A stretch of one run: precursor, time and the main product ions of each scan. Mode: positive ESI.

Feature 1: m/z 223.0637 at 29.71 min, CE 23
[51.8952 = 12 / 93.0766 = 10 / 94.9830 = 13 / 153.8773 = 12 / 157.1603 = 10 / 223.0636 = 100]

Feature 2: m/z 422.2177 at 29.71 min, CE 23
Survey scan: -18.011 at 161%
[52.8427 = 82 / 60.4608 = 94 / 67.8952 = 80 / 71.4247 = 75 / 91.0500 = 85 / 190.5073 = 100 / 243.6259 = 84 / 367.9973 = 100]

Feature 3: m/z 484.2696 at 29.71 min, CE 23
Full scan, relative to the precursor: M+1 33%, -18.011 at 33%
[54.0053 = 64 / 62.0298 = 53 / 78.0955 = 60 / 132.8930 = 57 / 150.9032 = 68 / 340.2246 = 77 / 388.4337 = 76 / 484.2763 = 100]

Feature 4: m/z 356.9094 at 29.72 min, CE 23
[69.8915 = 92 / 80.8984 = 81 / 120.0563 = 82 / 285.0103 = 100]

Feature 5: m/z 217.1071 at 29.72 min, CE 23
[57.9985 = 14 / 78.0883 = 14 / 139.0362 = 14 / 147.0587 = 13 / 155.0706 = 25 / 217.1063 = 100]

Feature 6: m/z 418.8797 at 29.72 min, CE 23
[69.0437 = 67 / 82.0146 = 65 / 120.1148 = 62 / 227.7426 = 68 / 282.9059 = 100 / 296.2242 = 66 / 328.8513 = 73 / 332.2216 = 67 / 385.1098 = 84 / 405.3792 = 68]

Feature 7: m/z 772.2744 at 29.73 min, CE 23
[80.9477 = 84 / 93.8611 = 69 / 185.1235 = 60 / 202.0889 = 95 / 239.0955 = 100 / 295.1047 = 80 / 299.0605 = 73 / 525.0143 = 91 / 726.2524 = 71]

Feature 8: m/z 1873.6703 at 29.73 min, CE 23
[164.7094 = 76 / 181.6118 = 97 / 271.7265 = 93 / 278.5063 = 86 / 285.3484 = 82 / 285.8241 = 71 / 327.5489 = 87 / 381.0613 = 93 / 1074.3289 = 85 / 1288.4631 = 100]

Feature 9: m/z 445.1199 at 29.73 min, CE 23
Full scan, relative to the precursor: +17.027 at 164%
[89.9790 = 34 / 118.0815 = 30 / 225.9045 = 40 / 230.9611 = 36 / 359.0288 = 100]

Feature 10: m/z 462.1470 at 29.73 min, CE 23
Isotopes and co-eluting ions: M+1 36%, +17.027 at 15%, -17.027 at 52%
[123.9041 = 87 / 142.1770 = 100 / 148.9187 = 89 / 151.8880 = 94 / 168.0744 = 94 / 184.0126 = 93 / 375.0516 = 95 / 455.5272 = 84]

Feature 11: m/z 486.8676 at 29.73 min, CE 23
[53.3686 = 92 / 53.7378 = 88 / 58.8186 = 87 / 59.0182 = 85 / 59.6442 = 89 / 59.9170 = 83 / 66.9259 = 86 / 70.1091 = 82 / 70.5303 = 97 / 75.2837 = 90 / 86.6731 = 81 / 96.2221 = 87 / 233.6640 = 100]

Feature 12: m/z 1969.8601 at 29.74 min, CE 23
[215.6522 = 65 / 224.5359 = 71 / 224.6963 = 88 / 232.3426 = 73 / 260.2319 = 100 / 283.1192 = 91 / 378.8869 = 79 / 832.4785 = 93 / 1129.0618 = 80 / 1173.6660 = 89 / 1761.2411 = 81]

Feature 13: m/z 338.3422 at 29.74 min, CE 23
[57.4959 = 21 / 58.2199 = 25 / 75.6252 = 24 / 78.9833 = 26 / 80.6238 = 22 / 95.5296 = 22 / 174.1915 = 29 / 338.3419 = 100]

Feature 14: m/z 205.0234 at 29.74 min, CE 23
[88.9781 = 28 / 160.9585 = 10 / 205.0230 = 100]

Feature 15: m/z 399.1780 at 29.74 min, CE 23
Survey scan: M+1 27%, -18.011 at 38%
[73.0354 = 2 / 154.1593 = 3 / 251.8034 = 3 / 265.9503 = 2 / 375.0878 = 3 / 396.2240 = 3 / 399.1778 = 100]

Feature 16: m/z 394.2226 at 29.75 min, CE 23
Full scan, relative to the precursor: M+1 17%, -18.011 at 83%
[100.3087 = 84 / 104.5226 = 100 / 184.4382 = 90 / 322.4185 = 85]

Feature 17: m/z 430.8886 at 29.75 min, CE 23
[51.9875 = 41 / 72.8973 = 39 / 76.0702 = 39 / 107.1248 = 45 / 160.1729 = 34 / 203.8490 = 39 / 255.2538 = 36 / 266.8564 = 37 / 293.7933 = 38 / 361.0275 = 100]

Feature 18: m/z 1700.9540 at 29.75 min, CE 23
[155.4694 = 77 / 246.4491 = 80 / 277.3326 = 82 / 475.5601 = 81 / 652.6912 = 95 / 750.0197 = 92 / 836.9744 = 97 / 1495.3312 = 100]

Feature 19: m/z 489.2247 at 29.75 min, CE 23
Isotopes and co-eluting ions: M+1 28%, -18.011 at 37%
[57.9578 = 6 / 73.0712 = 7 / 304.2438 = 7 / 309.2263 = 6 / 489.2247 = 100]

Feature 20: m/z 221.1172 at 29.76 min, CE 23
[55.9451 = 5 / 77.9020 = 5 / 90.9767 = 20 / 95.1001 = 5 / 103.9753 = 5 / 202.0656 = 9 / 221.1173 = 100]

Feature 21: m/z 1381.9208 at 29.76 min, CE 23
[168.1794 = 47 / 202.0889 = 100 / 221.9156 = 54 / 342.3005 = 50 / 787.0684 = 60 / 1059.3557 = 58]

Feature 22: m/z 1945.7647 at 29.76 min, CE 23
[312.4706 = 97 / 333.4032 = 86 / 1106.4655 = 91 / 1501.6793 = 89 / 1502.8328 = 86 / 1871.7971 = 100]

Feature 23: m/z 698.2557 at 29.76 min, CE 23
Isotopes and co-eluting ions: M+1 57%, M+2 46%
[80.1147 = 23 / 88.9780 = 28 / 116.8426 = 24 / 221.0847 = 50 / 224.9203 = 25 / 239.0947 = 81 / 292.2855 = 25 / 295.1033 = 100 / 355.7702 = 29 / 369.1228 = 56 / 455.0327 = 23 / 543.0070 = 31 / 676.0987 = 30 / 696.5538 = 31]

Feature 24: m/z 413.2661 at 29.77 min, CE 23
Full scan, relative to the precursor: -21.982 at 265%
[50.1752 = 14 / 63.8752 = 12 / 95.8543 = 15 / 158.3997 = 14 / 413.2662 = 100]

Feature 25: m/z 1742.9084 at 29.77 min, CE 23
[205.5390 = 81 / 215.2252 = 84 / 219.8286 = 82 / 238.6919 = 96 / 249.3176 = 86 / 252.1512 = 93 / 266.1238 = 79 / 294.3206 = 86 / 298.5828 = 96 / 393.4757 = 79 / 496.2288 = 85 / 504.2335 = 82 / 631.4232 = 86 / 839.3372 = 83 / 1158.4612 = 92 / 1468.9006 = 91 / 1730.2955 = 100]

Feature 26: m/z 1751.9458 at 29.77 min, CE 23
[257.2686 = 68 / 271.2004 = 79 / 290.0803 = 68 / 308.8826 = 76 / 322.0189 = 68 / 337.5970 = 70 / 363.8119 = 83 / 369.4243 = 73 / 376.9322 = 83 / 631.1432 = 63 / 902.3289 = 100 / 1517.4028 = 99]

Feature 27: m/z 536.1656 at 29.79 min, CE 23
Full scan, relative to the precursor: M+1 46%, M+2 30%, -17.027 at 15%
[58.0349 = 21 / 86.9322 = 23 / 159.8796 = 24 / 281.0520 = 51 / 299.0612 = 100 / 415.0359 = 46 / 444.9366 = 24 / 487.1311 = 22 / 503.1073 = 35]

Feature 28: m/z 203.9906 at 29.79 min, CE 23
[188.2298 = 12 / 203.9904 = 100]

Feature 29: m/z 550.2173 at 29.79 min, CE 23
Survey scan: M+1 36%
[66.0964 = 100 / 97.0864 = 77 / 105.9723 = 79 / 240.0206 = 85 / 441.9773 = 96]

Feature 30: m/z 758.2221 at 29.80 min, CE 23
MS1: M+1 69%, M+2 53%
[94.0998 = 4 / 149.0453 = 12 / 164.0718 = 4 / 167.0555 = 8 / 221.0846 = 13 / 239.0946 = 21 / 281.0512 = 29 / 295.1044 = 9 / 299.0617 = 100 / 300.0644 = 5 / 341.0195 = 4 / 355.0700 = 45 / 359.0284 = 34 / 375.1788 = 4 / 415.0367 = 41 / 429.0880 = 49 / 503.1074 = 53 / 758.2203 = 10]

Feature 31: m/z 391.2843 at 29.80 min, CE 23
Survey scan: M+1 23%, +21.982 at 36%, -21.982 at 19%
[230.0093 = 91 / 249.1695 = 99 / 263.1671 = 86 / 311.2316 = 100 / 314.0076 = 84 / 334.3002 = 88 / 365.4035 = 92]

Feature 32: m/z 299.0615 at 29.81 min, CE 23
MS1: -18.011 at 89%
[142.9406 = 56 / 232.9643 = 63 / 253.7500 = 64 / 299.0624 = 100]

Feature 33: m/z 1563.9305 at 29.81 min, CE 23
[202.0658 = 81 / 202.0887 = 100 / 243.2519 = 71 / 271.7724 = 61 / 420.5389 = 86 / 858.8557 = 58]

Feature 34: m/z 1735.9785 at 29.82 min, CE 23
[207.5104 = 100 / 208.4636 = 92 / 225.7260 = 78 / 239.2462 = 94 / 362.1087 = 84 / 379.1858 = 99 / 626.5900 = 94 / 1202.9504 = 92 / 1216.4121 = 91 / 1654.8907 = 94]

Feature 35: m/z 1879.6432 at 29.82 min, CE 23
[184.2842 = 85 / 309.4591 = 84 / 579.6995 = 86 / 610.9329 = 97 / 737.7678 = 87 / 1091.7930 = 78 / 1873.5171 = 100]

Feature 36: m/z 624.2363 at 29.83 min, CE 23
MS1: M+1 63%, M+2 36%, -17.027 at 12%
[130.8314 = 47 / 133.1719 = 51 / 202.0888 = 95 / 221.0845 = 100 / 239.0946 = 58 / 242.0470 = 50 / 295.1029 = 60 / 302.9551 = 47 / 306.0415 = 50 / 344.2396 = 52 / 496.5255 = 53 / 511.7110 = 48]

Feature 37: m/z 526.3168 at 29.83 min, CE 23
[95.0770 = 94 / 114.1069 = 93 / 148.9523 = 100 / 214.1223 = 94 / 239.7955 = 83 / 261.0355 = 82]

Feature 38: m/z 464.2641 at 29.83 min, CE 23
[53.0553 = 90 / 81.9851 = 99 / 184.7758 = 94 / 313.3640 = 91 / 415.9914 = 100]

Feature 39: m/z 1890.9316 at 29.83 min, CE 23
[150.9936 = 77 / 179.5660 = 82 / 181.3065 = 87 / 257.7095 = 79 / 304.8366 = 78 / 345.2598 = 76 / 353.6747 = 77 / 421.6583 = 89 / 477.9596 = 92 / 541.1299 = 84 / 608.3099 = 85 / 659.7365 = 86 / 702.8036 = 78 / 935.1324 = 78 / 1127.3378 = 87 / 1181.1067 = 80 / 1433.2601 = 87 / 1547.7246 = 100]

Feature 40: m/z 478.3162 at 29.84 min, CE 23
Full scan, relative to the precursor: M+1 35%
[82.1788 = 100 / 126.0539 = 85 / 127.4088 = 88 / 143.5146 = 94 / 148.3120 = 86 / 169.5903 = 92 / 189.0167 = 89 / 272.5786 = 99 / 386.8194 = 94 / 407.5931 = 88]

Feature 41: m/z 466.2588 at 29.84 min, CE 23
[165.8175 = 81 / 257.8746 = 84 / 263.1260 = 83 / 270.0623 = 82 / 433.4871 = 100]

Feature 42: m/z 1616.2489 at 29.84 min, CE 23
[177.5234 = 85 / 208.5727 = 83 / 237.7133 = 86 / 296.0507 = 100 / 388.6343 = 80]

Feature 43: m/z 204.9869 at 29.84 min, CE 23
[63.9250 = 10 / 73.0283 = 9 / 82.0989 = 9 / 88.9780 = 13 / 108.8801 = 8 / 142.0340 = 8 / 150.8878 = 8 / 204.9869 = 100]

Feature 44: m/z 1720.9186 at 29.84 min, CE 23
[199.8552 = 68 / 202.0887 = 100 / 224.7400 = 69 / 949.9426 = 72 / 1348.9332 = 74 / 1715.8174 = 74]

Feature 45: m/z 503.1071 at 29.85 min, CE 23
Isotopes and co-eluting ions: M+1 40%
[74.0486 = 21 / 76.0047 = 20 / 107.9310 = 16 / 175.9268 = 19 / 203.0853 = 81 / 265.0073 = 17 / 281.0504 = 21 / 299.0608 = 100 / 354.3709 = 19 / 359.0287 = 20 / 415.0361 = 81 / 503.1097 = 20]

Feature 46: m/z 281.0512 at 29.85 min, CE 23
[55.5529 = 56 / 60.4848 = 57 / 64.3312 = 57 / 75.9056 = 48 / 103.8010 = 54 / 146.3759 = 60 / 201.4558 = 52 / 262.2751 = 54 / 281.0512 = 100]

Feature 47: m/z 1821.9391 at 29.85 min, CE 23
[157.0978 = 70 / 228.4604 = 67 / 367.2082 = 67 / 404.1575 = 77 / 529.0840 = 70 / 859.5967 = 71 / 1443.2406 = 75 / 1479.9803 = 71 / 1821.9590 = 100]

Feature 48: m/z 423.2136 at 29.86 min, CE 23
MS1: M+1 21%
[317.9666 = 8 / 345.3609 = 10 / 350.6799 = 9 / 400.7123 = 12 / 420.6553 = 9 / 423.2133 = 100]

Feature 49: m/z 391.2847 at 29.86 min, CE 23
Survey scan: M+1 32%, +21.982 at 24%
[58.9056 = 64 / 73.0149 = 56 / 113.1180 = 63 / 144.9285 = 62 / 152.1187 = 62 / 153.0463 = 61 / 182.8432 = 62 / 201.0704 = 61 / 202.0655 = 100 / 296.3155 = 63 / 338.3029 = 61 / 352.2620 = 55]

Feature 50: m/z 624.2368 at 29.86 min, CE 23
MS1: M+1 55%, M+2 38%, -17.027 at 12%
[88.9780 = 100 / 106.0899 = 81 / 225.9154 = 79 / 253.9544 = 80 / 434.3907 = 89 / 438.8445 = 86]

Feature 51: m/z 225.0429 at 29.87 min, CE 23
[56.9097 = 25 / 76.0754 = 21 / 105.1166 = 22 / 225.0431 = 100]

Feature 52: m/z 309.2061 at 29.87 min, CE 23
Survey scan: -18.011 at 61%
[67.9680 = 98 / 67.9839 = 99 / 94.0645 = 91 / 123.9065 = 95 / 157.9559 = 100]

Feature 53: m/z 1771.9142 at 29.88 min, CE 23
[255.8845 = 84 / 285.4451 = 91 / 299.2818 = 86 / 456.5021 = 99 / 652.3019 = 87 / 1452.8447 = 90 / 1738.8663 = 100]

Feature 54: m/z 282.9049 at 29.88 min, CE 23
[59.9669 = 100 / 84.0790 = 99 / 143.1145 = 99 / 230.8831 = 89 / 270.8004 = 99]

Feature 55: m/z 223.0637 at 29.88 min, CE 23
[102.9641 = 9 / 185.0509 = 8 / 207.0328 = 12 / 223.0635 = 100]

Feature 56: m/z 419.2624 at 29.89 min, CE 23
[54.8861 = 82 / 71.0022 = 78 / 75.3489 = 81 / 83.3490 = 84 / 117.2219 = 75 / 129.4392 = 81 / 129.8032 = 94 / 167.4273 = 100 / 226.2814 = 79 / 228.4918 = 92 / 398.5519 = 74]

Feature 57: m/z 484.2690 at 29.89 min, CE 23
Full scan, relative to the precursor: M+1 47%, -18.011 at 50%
[52.0026 = 66 / 63.9550 = 56 / 67.9439 = 56 / 69.0623 = 59 / 160.0748 = 63 / 484.2752 = 100]

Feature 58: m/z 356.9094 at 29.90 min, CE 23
[101.9902 = 86 / 220.1454 = 100 / 238.0640 = 89]

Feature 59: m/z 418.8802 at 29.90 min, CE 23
[71.0279 = 82 / 95.0743 = 77 / 111.1054 = 99 / 136.9099 = 82 / 216.8300 = 100 / 257.3033 = 77 / 259.2573 = 81 / 295.9335 = 79 / 374.4265 = 95]

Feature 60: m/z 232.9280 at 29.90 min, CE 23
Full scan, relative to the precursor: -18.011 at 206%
[90.9542 = 21 / 203.0854 = 100]

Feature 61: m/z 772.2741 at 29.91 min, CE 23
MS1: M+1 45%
[80.9480 = 100 / 82.9451 = 94 / 107.9669 = 99 / 148.8799 = 69 / 186.1511 = 74 / 239.0954 = 96 / 257.0513 = 73 / 520.9604 = 69 / 540.7072 = 69 / 559.9030 = 80 / 639.8651 = 78]

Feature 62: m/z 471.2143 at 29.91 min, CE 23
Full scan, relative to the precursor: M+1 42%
[58.8908 = 20 / 62.9100 = 20 / 64.9522 = 19 / 170.0728 = 20 / 235.8916 = 20 / 387.2433 = 21 / 471.2139 = 100]

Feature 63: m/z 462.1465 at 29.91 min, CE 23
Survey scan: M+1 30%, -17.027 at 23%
[51.0019 = 81 / 87.9760 = 96 / 93.9442 = 90 / 118.1583 = 100 / 385.0893 = 82]

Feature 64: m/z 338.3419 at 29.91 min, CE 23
[75.9446 = 21 / 77.9932 = 22 / 118.1490 = 28 / 148.0641 = 22 / 212.1097 = 23 / 338.3423 = 100]

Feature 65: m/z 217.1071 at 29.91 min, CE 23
[153.8457 = 23 / 155.0701 = 54 / 217.1067 = 100]

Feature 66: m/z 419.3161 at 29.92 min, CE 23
[67.9893 = 68 / 75.9305 = 83 / 202.0900 = 100 / 267.8347 = 64]

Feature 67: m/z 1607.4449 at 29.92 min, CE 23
[182.9066 = 59 / 202.0889 = 100 / 208.2026 = 57 / 209.0785 = 60 / 221.3391 = 57 / 269.4427 = 66 / 368.8972 = 65 / 446.7034 = 61 / 499.5606 = 60 / 533.4575 = 88 / 1041.7731 = 62]

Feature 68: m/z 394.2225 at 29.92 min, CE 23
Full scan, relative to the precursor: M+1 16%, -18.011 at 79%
[66.6727 = 90 / 89.4189 = 100 / 138.3136 = 85 / 141.7614 = 80 / 153.6231 = 84 / 186.7134 = 87 / 339.6696 = 82]

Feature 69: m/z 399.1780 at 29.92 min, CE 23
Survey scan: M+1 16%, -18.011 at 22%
[63.9092 = 2 / 88.0415 = 2 / 106.1282 = 2 / 332.1050 = 2 / 357.1073 = 3 / 399.1777 = 100]

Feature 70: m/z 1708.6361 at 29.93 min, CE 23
[174.0734 = 82 / 184.3727 = 73 / 265.1375 = 91 / 287.7195 = 91 / 322.0705 = 81 / 371.1483 = 77 / 374.7371 = 76 / 379.9428 = 85 / 392.1398 = 78 / 404.2277 = 100 / 406.1451 = 84 / 458.0719 = 82 / 667.3476 = 84 / 791.7589 = 90 / 972.5327 = 88]

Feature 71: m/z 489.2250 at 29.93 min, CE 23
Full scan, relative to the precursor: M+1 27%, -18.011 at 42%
[71.9794 = 6 / 82.0329 = 6 / 107.4979 = 6 / 108.3148 = 7 / 215.3755 = 6 / 489.2250 = 100]

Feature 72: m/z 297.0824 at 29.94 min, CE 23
[151.9281 = 100 / 155.9927 = 90 / 196.1877 = 100]

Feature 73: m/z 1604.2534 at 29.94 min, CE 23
[152.6275 = 72 / 168.5911 = 82 / 200.5139 = 85 / 853.7535 = 77 / 1428.2196 = 100]

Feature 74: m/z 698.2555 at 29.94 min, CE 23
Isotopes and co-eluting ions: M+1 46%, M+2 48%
[155.9558 = 30 / 221.0845 = 58 / 239.0955 = 41 / 295.1028 = 100 / 369.1215 = 85 / 501.8087 = 31]

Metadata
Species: Homo sapiens
Acquired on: Thermo Orbitrap Exploris 240
Preparation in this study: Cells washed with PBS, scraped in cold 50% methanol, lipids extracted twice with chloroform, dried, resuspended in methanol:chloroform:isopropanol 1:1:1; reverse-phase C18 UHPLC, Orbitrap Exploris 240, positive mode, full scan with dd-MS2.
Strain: HFF-hTERT fibroblasts
Treatment: HCMV infection (TB40/E-GFP)
Time: 48 hours post infection
Material: cultured fibroblast cells
Dataset: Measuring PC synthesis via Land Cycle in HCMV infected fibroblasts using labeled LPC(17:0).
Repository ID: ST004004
